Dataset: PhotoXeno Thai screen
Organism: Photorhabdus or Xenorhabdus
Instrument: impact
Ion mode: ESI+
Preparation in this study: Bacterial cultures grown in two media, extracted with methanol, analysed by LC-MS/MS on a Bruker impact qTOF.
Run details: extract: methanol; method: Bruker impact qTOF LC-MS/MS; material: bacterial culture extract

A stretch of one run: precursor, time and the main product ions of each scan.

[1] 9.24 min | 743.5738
99.079: 9.7, 100.111: 93.5, 101.114: 5.6, 102.066: 28.3, 115.075: 3.9, 117.090: 12.2, 124.080: 25.0, 128.107: 3.3, 131.070: 5.0, 133.085: 43.9, 144.076: 14.8, 146.094: 15.0, 155.098: 7.3, 156.102: 6.9, 157.122: 6.3, 166.090: 8.5, 168.107: 4.8, 177.112: 20.4, 188.103: 7.9, 190.119: 3.5, 199.126: 3.5, 210.116: 4.6, 213.196: 13.9, 221.139: 4.9, 224.165: 23.8, 232.129: 3.3, 241.192: 18.2, 242.195: 3.4, 254.141: 3.6, 368.291: 100.0, 369.294: 22.7, 370.296: 4.5, 495.390: 35.2, 496.393: 9.2, 622.491: 8.1, 623.492: 4.2

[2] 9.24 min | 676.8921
99.079: 19.0, 102.066: 48.3, 113.059: 5.4, 115.074: 9.2, 117.090: 19.6, 124.080: 51.7, 131.070: 7.1, 133.085: 100.0, 134.088: 8.1, 144.076: 16.0, 146.093: 30.9, 155.098: 22.1, 157.122: 15.6, 166.090: 18.9, 168.107: 16.8, 175.096: 4.3, 177.112: 52.0, 178.116: 4.4, 188.103: 13.7, 190.120: 8.9, 199.126: 11.0, 210.117: 9.1, 221.139: 19.2, 232.130: 8.5, 243.151: 7.0, 253.154: 12.8, 254.143: 5.0, 265.164: 7.0, 271.165: 8.9, 342.238: 4.0, 370.234: 16.2, 371.237: 4.2, 483.318: 8.0, 577.338: 4.1, 672.874: 6.2, 673.379: 5.4

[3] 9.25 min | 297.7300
97.099: 2.9, 99.065: 3.0, 100.111: 5.3, 103.052: 3.9, 103.075: 1.9, 105.032: 100.0, 105.058: 2.2, 106.035: 3.5, 109.099: 2.1, 113.130: 2.5, 114.090: 2.8, 117.039: 2.0, 118.923: 2.6, 121.100: 2.7, 125.094: 3.7, 127.054: 1.9, 130.079: 2.9, 131.049: 2.7, 134.955: 4.9, 148.077: 1.9, 159.102: 1.9, 165.164: 2.3, 171.121: 2.0, 174.054: 3.1, 175.036: 3.2, 178.078: 7.4, 179.086: 25.1, 180.089: 7.4, 193.102: 2.3, 202.086: 2.5, 203.085: 2.0, 205.099: 1.9, 207.081: 11.8, 245.170: 2.0, 280.268: 2.0, 286.213: 4.0

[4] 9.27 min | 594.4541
99.079: 10.4, 102.066: 79.0, 103.073: 1.8, 111.072: 4.4, 113.059: 4.9, 115.074: 6.4, 117.090: 13.6, 122.062: 2.9, 124.080: 60.4, 131.069: 6.9, 133.085: 100.0, 134.089: 4.9, 144.076: 21.5, 146.093: 28.5, 151.084: 1.6, 155.098: 14.3, 157.122: 6.6, 159.101: 1.7, 161.117: 1.9, 166.090: 14.0, 168.107: 11.1, 175.096: 3.7, 177.112: 32.0, 178.115: 2.8, 188.103: 9.4, 190.121: 6.5, 193.111: 2.9, 199.094: 2.9, 199.125: 4.6, 210.117: 5.5, 212.131: 1.7, 221.140: 6.9, 224.164: 1.8, 232.129: 4.2, 254.144: 1.9, 265.167: 2.1

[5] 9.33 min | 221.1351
96.934: 9.3, 101.918: 15.0, 102.944: 15.0, 105.033: 31.3, 105.073: 14.1, 118.064: 11.5, 118.074: 11.0, 119.051: 13.7, 119.087: 9.7, 121.025: 9.7, 129.067: 11.9, 130.026: 16.3, 132.973: 9.7, 134.057: 12.3, 134.956: 100.0, 135.979: 14.5, 137.043: 15.0, 143.072: 10.6, 146.058: 13.7, 152.985: 11.9, 158.049: 13.2, 161.105: 12.8, 162.947: 14.1, 162.979: 13.7, 166.057: 13.2, 168.004: 9.3, 175.073: 16.3, 179.082: 18.1, 180.072: 10.6, 190.041: 9.3, 190.990: 12.8, 191.085: 71.8, 192.094: 9.3, 195.106: 9.3, 205.005: 11.0, 205.999: 9.7

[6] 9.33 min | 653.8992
99.079: 6.0, 102.066: 45.6, 111.072: 3.8, 113.059: 4.2, 115.075: 6.2, 117.090: 26.9, 124.079: 48.5, 131.070: 8.6, 133.085: 100.0, 134.089: 6.1, 143.116: 3.3, 144.076: 18.0, 146.093: 38.2, 155.099: 25.5, 157.123: 4.2, 159.102: 3.7, 166.089: 16.2, 168.107: 17.4, 177.112: 50.3, 188.103: 14.2, 190.121: 9.2, 199.126: 10.4, 210.116: 13.7, 212.136: 4.0, 221.119: 5.2, 221.140: 13.2, 225.123: 11.4, 232.129: 7.8, 243.137: 9.8, 254.144: 8.4, 265.165: 7.4, 309.192: 5.0, 314.208: 4.2, 342.202: 22.3, 455.287: 10.0, 568.359: 3.8

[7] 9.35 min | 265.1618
97.967: 17.3, 98.059: 23.1, 102.915: 20.8, 103.052: 16.8, 105.068: 16.2, 108.079: 15.0, 109.101: 14.5, 111.118: 15.0, 118.073: 25.4, 120.080: 13.9, 122.957: 16.2, 123.119: 15.0, 124.022: 16.2, 124.085: 13.3, 127.028: 20.8, 128.050: 19.7, 130.023: 17.9, 134.957: 22.0, 140.998: 17.9, 141.068: 17.9, 144.991: 20.2, 152.942: 16.8, 153.017: 20.2, 156.939: 16.2, 160.075: 26.6, 165.069: 15.6, 190.078: 17.9, 191.085: 100.0, 192.093: 24.9, 205.133: 14.5, 214.033: 23.1, 215.040: 14.5, 216.048: 13.9, 249.024: 13.3, 249.156: 17.3, 262.019: 13.3

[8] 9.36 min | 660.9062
99.079: 6.7, 100.111: 3.8, 102.066: 63.9, 113.059: 6.7, 115.075: 5.4, 117.090: 24.6, 124.080: 55.9, 131.071: 5.2, 133.085: 100.0, 134.090: 5.4, 144.076: 15.4, 146.093: 51.3, 155.098: 35.2, 166.091: 20.5, 168.107: 19.7, 175.096: 6.8, 175.132: 3.9, 177.112: 55.6, 178.116: 4.2, 188.103: 12.4, 190.120: 14.9, 199.093: 4.4, 199.126: 12.5, 200.129: 3.9, 210.116: 6.5, 212.132: 5.1, 221.138: 25.4, 232.130: 15.6, 243.151: 7.2, 254.143: 6.9, 265.165: 6.2, 276.156: 5.8, 309.190: 6.5, 340.258: 4.1, 356.217: 7.3, 469.301: 4.7

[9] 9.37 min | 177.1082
95.059: 11.1, 95.977: 19.8, 96.994: 9.3, 97.968: 12.3, 97.996: 18.5, 98.064: 34.6, 100.074: 19.8, 101.001: 100.0, 101.949: 14.8, 103.053: 30.2, 104.061: 14.2, 105.067: 19.8, 107.046: 9.9, 109.100: 12.3, 112.013: 19.8, 113.007: 11.1, 115.051: 19.8, 116.973: 9.9, 117.058: 11.1, 118.064: 11.7, 120.991: 19.8, 128.060: 32.7, 128.105: 9.9, 129.069: 13.0, 130.067: 9.3, 132.012: 12.3, 132.040: 26.5, 134.953: 25.3, 135.090: 9.3, 139.056: 19.1, 157.063: 11.7, 160.098: 16.1, 163.128: 9.9, 165.068: 19.1, 166.080: 13.6, 174.094: 19.1

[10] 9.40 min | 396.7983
95.083: 12.7, 100.109: 50.4, 117.098: 10.9, 123.114: 19.2, 129.102: 11.2, 130.049: 38.6, 142.086: 19.5, 147.077: 28.6, 156.102: 20.1, 187.040: 20.9, 203.089: 12.1, 213.160: 12.7, 220.089: 13.3, 220.166: 13.9, 227.177: 20.9, 234.185: 19.8, 240.055: 11.2, 252.236: 16.8, 265.085: 14.5, 276.708: 29.8, 290.724: 19.5, 310.237: 16.2, 326.244: 23.9, 327.720: 13.0, 333.125: 23.0, 333.753: 13.0, 340.263: 27.4, 354.271: 14.2, 364.247: 13.9, 375.145: 13.0, 377.160: 10.6, 382.967: 14.2, 388.325: 13.9, 393.297: 100.0, 394.301: 31.3, 394.333: 14.7

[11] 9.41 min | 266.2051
95.084: 23.9, 97.101: 7.9, 97.967: 5.7, 103.053: 15.2, 105.033: 15.9, 105.070: 4.0, 105.081: 4.0, 107.086: 4.3, 109.101: 4.3, 115.053: 28.6, 116.028: 4.5, 119.958: 3.7, 131.048: 20.2, 134.953: 4.1, 137.030: 5.1, 139.033: 4.7, 149.059: 5.9, 152.988: 4.1, 159.044: 5.6, 163.085: 6.0, 165.070: 5.7, 176.053: 6.4, 180.055: 3.7, 187.044: 5.6, 189.071: 15.1, 190.075: 5.3, 191.086: 100.0, 192.091: 10.0, 202.079: 8.3, 203.024: 3.9, 203.081: 4.3, 209.120: 3.9, 219.079: 9.9, 220.092: 9.9, 234.124: 3.9, 252.268: 21.4

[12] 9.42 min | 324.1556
95.085: 10.6, 96.091: 6.5, 101.107: 4.0, 103.053: 78.1, 104.055: 11.0, 105.031: 6.9, 105.068: 4.1, 110.110: 5.2, 111.012: 4.0, 123.115: 6.9, 131.049: 43.0, 153.072: 6.3, 165.071: 10.0, 166.077: 60.1, 167.082: 8.0, 177.069: 5.2, 179.085: 10.5, 180.089: 5.2, 181.101: 100.0, 182.103: 18.9, 186.096: 4.3, 188.106: 4.3, 191.091: 4.7, 193.088: 4.1, 203.083: 5.2, 204.106: 6.2, 208.112: 11.8, 209.097: 16.2, 210.099: 4.4, 228.097: 4.4, 231.077: 4.8, 240.180: 4.5, 257.068: 8.7, 278.161: 4.5, 320.246: 4.9, 322.253: 8.0

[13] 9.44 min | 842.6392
100.111: 67.4, 101.114: 4.4, 124.079: 1.8, 128.106: 2.7, 129.102: 2.0, 133.085: 4.5, 156.101: 2.7, 172.134: 1.7, 199.180: 5.7, 210.148: 7.3, 213.197: 4.0, 224.164: 20.8, 225.168: 3.8, 227.176: 12.2, 241.191: 6.6, 328.223: 3.1, 332.663: 1.7, 354.275: 100.0, 355.279: 23.3, 356.218: 4.6, 356.279: 2.4, 368.291: 20.8, 369.295: 4.7, 481.375: 41.6, 482.377: 11.7, 483.382: 2.3, 594.455: 1.6, 608.476: 11.2, 609.478: 4.5, 629.366: 1.8, 671.898: 4.9, 672.400: 4.0, 672.901: 2.5, 679.886: 2.2, 721.555: 3.2, 722.561: 1.8

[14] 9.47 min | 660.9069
99.080: 12.9, 102.066: 35.6, 117.090: 19.6, 124.080: 41.4, 129.102: 21.9, 133.085: 67.0, 144.077: 12.1, 146.093: 21.4, 155.098: 15.7, 157.122: 11.8, 166.090: 10.1, 168.107: 10.3, 172.133: 12.9, 177.112: 36.2, 182.118: 6.7, 187.107: 6.2, 188.103: 6.7, 190.121: 7.6, 199.125: 8.2, 200.128: 18.7, 221.139: 15.1, 239.140: 26.2, 257.150: 12.2, 270.181: 7.2, 328.224: 35.9, 329.182: 10.4, 356.218: 100.0, 357.221: 17.9, 442.267: 7.3, 469.302: 57.9, 470.305: 14.3, 561.350: 22.8, 561.853: 13.6, 582.385: 6.5, 651.906: 6.2, 660.911: 9.2

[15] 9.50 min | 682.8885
99.079: 17.8, 102.066: 41.5, 113.059: 4.5, 115.074: 6.4, 117.090: 25.8, 124.080: 45.8, 131.070: 7.3, 133.085: 100.0, 134.089: 4.3, 144.076: 14.6, 146.093: 29.0, 155.099: 19.0, 157.122: 19.3, 166.090: 13.5, 168.107: 14.1, 175.133: 3.7, 177.112: 39.4, 178.115: 4.3, 188.103: 12.9, 190.120: 8.1, 199.125: 13.1, 210.117: 7.6, 212.132: 5.0, 221.138: 16.9, 232.131: 6.7, 243.151: 5.6, 253.156: 4.7, 254.143: 6.0, 265.164: 7.4, 309.190: 4.1, 370.234: 5.9, 483.318: 4.0, 679.884: 18.1, 680.386: 15.2, 680.890: 7.4, 682.892: 47.3

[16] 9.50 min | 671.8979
99.079: 19.0, 102.066: 46.5, 115.074: 10.5, 117.090: 23.3, 124.080: 45.9, 131.070: 10.3, 133.085: 100.0, 134.089: 7.6, 144.076: 14.2, 146.093: 36.5, 155.099: 21.8, 157.122: 15.7, 161.118: 4.3, 166.090: 12.2, 168.107: 18.8, 175.097: 4.0, 175.133: 4.5, 177.112: 54.4, 188.103: 13.5, 190.120: 7.7, 199.126: 13.9, 210.116: 9.8, 220.089: 11.4, 221.139: 22.6, 232.129: 6.5, 235.112: 4.6, 243.151: 9.5, 254.142: 4.5, 263.106: 5.7, 265.163: 8.8, 267.167: 4.1, 309.191: 4.0, 356.219: 6.4, 370.233: 5.9, 442.157: 7.3, 671.899: 7.2

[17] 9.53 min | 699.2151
99.079: 16.9, 100.111: 5.8, 102.066: 52.1, 113.059: 6.4, 115.075: 9.4, 117.090: 28.2, 124.080: 40.9, 128.070: 48.3, 131.070: 8.0, 133.085: 100.0, 144.076: 24.6, 146.093: 27.0, 147.076: 5.6, 155.098: 10.9, 157.123: 10.0, 166.091: 14.8, 168.107: 11.9, 177.113: 47.3, 188.104: 11.9, 190.119: 8.0, 199.125: 5.6, 205.101: 7.1, 210.115: 9.9, 218.113: 15.2, 220.088: 8.0, 221.138: 11.8, 232.129: 8.0, 253.157: 10.9, 361.107: 7.0, 370.234: 7.8, 540.363: 12.8, 611.400: 7.2, 694.889: 6.3, 697.007: 6.8, 697.203: 7.6, 697.406: 7.4

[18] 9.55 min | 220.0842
115.053: 2.1, 165.070: 11.1, 166.073: 1.5, 189.070: 15.1, 190.077: 14.0, 191.085: 100.0, 192.092: 33.2, 193.096: 4.6, 202.078: 1.2, 220.088: 2.3

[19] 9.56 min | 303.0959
96.079: 2.5, 100.110: 7.3, 103.053: 2.6, 105.032: 5.2, 105.069: 4.0, 109.064: 2.4, 139.029: 2.6, 141.089: 2.5, 142.039: 4.2, 143.041: 2.9, 149.092: 2.8, 160.083: 2.9, 172.021: 3.1, 191.084: 13.5, 192.093: 26.4, 193.097: 49.2, 194.101: 7.6, 202.079: 2.8, 203.085: 7.0, 204.090: 28.5, 204.912: 3.5, 205.097: 14.2, 206.102: 10.8, 207.109: 2.9, 216.084: 3.0, 219.083: 3.5, 220.089: 25.1, 221.092: 100.0, 221.133: 3.9, 222.095: 18.5, 236.116: 18.7, 240.012: 9.1, 243.078: 7.0, 254.054: 3.1, 265.115: 4.7, 303.098: 12.8

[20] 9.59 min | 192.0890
115.053: 9.4, 152.062: 6.5, 163.054: 2.0, 163.087: 1.5, 164.062: 2.4, 165.070: 48.3, 166.073: 5.7, 176.062: 3.1, 178.078: 2.4, 188.061: 2.5, 189.070: 89.2, 190.077: 54.4, 192.092: 100.0

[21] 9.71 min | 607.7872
99.079: 9.6, 100.111: 5.1, 102.066: 78.1, 111.073: 4.1, 115.075: 9.5, 117.090: 16.9, 124.080: 67.2, 131.070: 4.2, 132.102: 5.5, 133.085: 100.0, 134.089: 4.1, 142.086: 3.1, 144.076: 17.8, 146.093: 25.7, 155.098: 15.8, 157.122: 5.3, 166.090: 9.1, 168.107: 8.7, 177.112: 30.8, 185.165: 4.1, 188.103: 6.6, 190.121: 3.2, 193.111: 3.3, 199.125: 4.6, 203.122: 3.6, 210.117: 3.8, 213.162: 5.1, 220.089: 4.7, 221.139: 7.5, 227.175: 4.4, 232.127: 3.1, 233.167: 3.5, 251.122: 4.8, 261.160: 4.3, 326.244: 3.0, 330.263: 3.6

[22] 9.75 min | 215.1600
98.058: 3.1, 100.022: 1.7, 101.019: 1.5, 114.046: 5.3, 115.053: 6.2, 122.039: 1.9, 124.028: 1.8, 126.055: 1.3, 128.060: 1.4, 129.069: 2.0, 130.007: 1.9, 130.065: 1.4, 134.957: 2.6, 134.977: 1.7, 138.126: 2.4, 142.041: 4.5, 143.048: 2.4, 153.141: 1.5, 154.071: 1.8, 157.088: 1.5, 158.069: 3.3, 165.069: 4.2, 176.062: 2.4, 178.011: 1.5, 178.087: 1.6, 183.145: 1.5, 184.150: 2.2, 185.055: 2.0, 189.070: 11.5, 190.080: 5.0, 191.086: 100.0, 192.093: 26.9, 202.077: 6.9, 205.101: 1.6, 211.146: 2.7, 212.147: 2.2

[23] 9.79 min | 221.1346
97.990: 1.5, 114.953: 1.9, 115.057: 3.0, 116.048: 1.5, 116.966: 1.8, 118.928: 1.8, 122.049: 1.8, 123.023: 1.7, 130.023: 2.7, 130.072: 1.9, 131.035: 1.8, 134.956: 2.7, 136.031: 1.9, 140.037: 4.6, 140.083: 1.5, 143.074: 1.6, 154.960: 1.9, 156.062: 2.1, 162.947: 2.9, 165.069: 5.5, 165.101: 1.7, 168.997: 1.7, 169.076: 1.5, 176.063: 2.5, 176.222: 2.1, 179.081: 2.0, 189.069: 8.2, 190.077: 21.0, 191.086: 100.0, 191.122: 2.2, 192.092: 33.6, 193.097: 4.7, 202.081: 2.0, 203.082: 2.7, 204.093: 7.1, 206.104: 1.8

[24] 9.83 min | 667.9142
99.079: 7.0, 102.066: 43.6, 111.072: 4.2, 113.059: 3.7, 115.074: 6.5, 117.090: 25.1, 124.080: 43.3, 129.100: 4.0, 131.069: 5.9, 133.085: 100.0, 144.076: 13.6, 146.093: 33.4, 155.099: 22.1, 157.122: 4.5, 166.090: 14.3, 168.107: 13.5, 175.096: 4.3, 175.133: 5.3, 177.112: 49.3, 178.116: 4.5, 188.103: 10.5, 190.120: 7.8, 199.125: 12.5, 210.116: 7.7, 221.138: 18.3, 232.129: 7.8, 243.150: 6.0, 253.155: 4.0, 254.143: 5.7, 265.163: 4.8, 276.156: 3.5, 309.189: 4.2, 342.237: 4.2, 356.218: 5.0, 370.233: 10.7, 483.317: 5.5

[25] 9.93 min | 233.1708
100.988: 14.1, 102.984: 17.7, 108.014: 11.4, 108.062: 13.2, 108.076: 11.8, 110.069: 15.5, 111.041: 11.8, 113.963: 20.0, 115.053: 52.7, 115.964: 15.5, 116.063: 17.7, 116.910: 12.3, 116.973: 11.4, 123.069: 14.6, 125.069: 18.6, 126.969: 22.3, 128.962: 41.4, 131.957: 11.4, 142.041: 22.3, 147.026: 13.6, 147.929: 11.8, 148.019: 12.3, 148.035: 11.4, 153.102: 14.1, 164.069: 13.6, 178.928: 13.2, 189.078: 17.3, 191.085: 79.5, 192.092: 61.4, 202.077: 99.1, 203.085: 100.0, 204.092: 35.4, 205.098: 12.7, 206.080: 17.3, 220.089: 92.3, 231.083: 14.1

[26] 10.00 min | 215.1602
98.058: 9.3, 98.079: 4.0, 102.014: 6.0, 111.042: 4.9, 115.051: 7.6, 115.963: 4.3, 121.945: 3.5, 122.097: 4.6, 123.980: 4.3, 125.011: 4.0, 125.029: 4.1, 126.090: 3.7, 126.975: 4.4, 127.055: 4.6, 133.967: 4.0, 134.953: 5.5, 134.979: 3.5, 137.928: 4.6, 138.128: 6.9, 140.049: 11.5, 142.041: 3.8, 150.034: 4.6, 152.962: 4.0, 154.072: 4.9, 155.058: 4.1, 155.075: 8.0, 155.890: 4.3, 165.069: 8.0, 185.084: 4.7, 189.070: 22.6, 190.076: 21.3, 191.085: 100.0, 191.107: 5.5, 192.092: 34.4, 204.097: 6.7, 212.148: 7.3

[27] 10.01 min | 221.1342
98.002: 3.5, 103.055: 4.0, 105.073: 3.7, 115.055: 4.6, 119.084: 4.7, 126.965: 3.5, 131.939: 4.2, 132.970: 3.0, 132.984: 4.6, 134.956: 9.6, 139.030: 3.2, 142.042: 3.7, 143.067: 5.3, 144.041: 3.2, 146.999: 4.4, 152.950: 3.0, 153.922: 3.2, 154.993: 3.7, 160.075: 3.3, 162.948: 4.0, 165.069: 12.3, 166.959: 4.3, 167.073: 3.3, 181.079: 3.2, 189.070: 12.6, 189.091: 3.2, 190.077: 22.2, 191.010: 4.0, 191.086: 100.0, 192.093: 46.4, 193.099: 6.6, 200.144: 3.5, 203.086: 15.9, 204.094: 8.0, 207.150: 4.4, 219.078: 5.3

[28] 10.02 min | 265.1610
96.080: 8.7, 97.967: 12.0, 105.067: 7.7, 112.988: 10.7, 114.089: 10.3, 116.970: 14.3, 116.986: 10.0, 119.003: 10.0, 130.069: 8.3, 133.082: 8.3, 134.931: 7.7, 134.959: 14.3, 142.042: 7.7, 149.042: 13.0, 150.966: 8.3, 152.017: 7.7, 153.020: 7.3, 163.084: 10.3, 163.952: 8.7, 173.018: 8.0, 176.107: 8.0, 178.979: 8.0, 182.082: 8.0, 191.088: 55.3, 191.120: 8.3, 192.094: 100.0, 193.098: 16.7, 197.002: 8.7, 202.077: 17.3, 203.081: 15.7, 204.061: 8.0, 205.192: 9.0, 211.134: 16.0, 213.964: 8.3, 219.081: 14.0, 220.088: 31.7

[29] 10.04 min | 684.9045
99.079: 13.9, 102.066: 49.7, 113.059: 5.3, 115.075: 11.3, 117.090: 32.7, 124.080: 57.3, 131.070: 7.8, 133.085: 100.0, 134.088: 7.6, 144.077: 14.6, 146.093: 39.5, 155.099: 21.3, 157.122: 7.7, 166.090: 20.5, 168.107: 18.6, 175.096: 4.8, 175.133: 5.1, 177.112: 58.8, 178.116: 5.8, 188.103: 15.7, 190.120: 9.4, 199.126: 15.3, 210.116: 10.2, 212.133: 5.1, 221.138: 21.8, 232.130: 7.5, 243.151: 7.3, 253.155: 7.9, 254.142: 6.1, 265.165: 7.8, 271.165: 5.5, 309.191: 4.3, 342.239: 4.8, 370.233: 12.4, 384.250: 4.5, 483.318: 5.4

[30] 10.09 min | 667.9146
99.079: 9.7, 102.066: 52.1, 117.090: 23.3, 124.080: 48.9, 133.085: 100.0, 143.117: 11.7, 144.076: 17.0, 146.093: 30.1, 155.099: 17.2, 166.091: 15.3, 168.107: 15.5, 175.133: 6.6, 177.112: 46.7, 182.117: 9.9, 188.104: 12.1, 190.121: 9.6, 199.125: 13.4, 200.127: 10.9, 210.116: 6.4, 221.138: 17.2, 232.130: 6.4, 243.151: 6.5, 253.155: 61.9, 254.157: 9.6, 265.165: 7.6, 271.165: 41.8, 329.183: 8.5, 342.239: 31.3, 370.234: 88.9, 371.238: 21.6, 483.317: 45.8, 484.322: 8.9, 568.358: 19.3, 568.859: 11.2, 596.402: 6.7, 667.921: 7.7
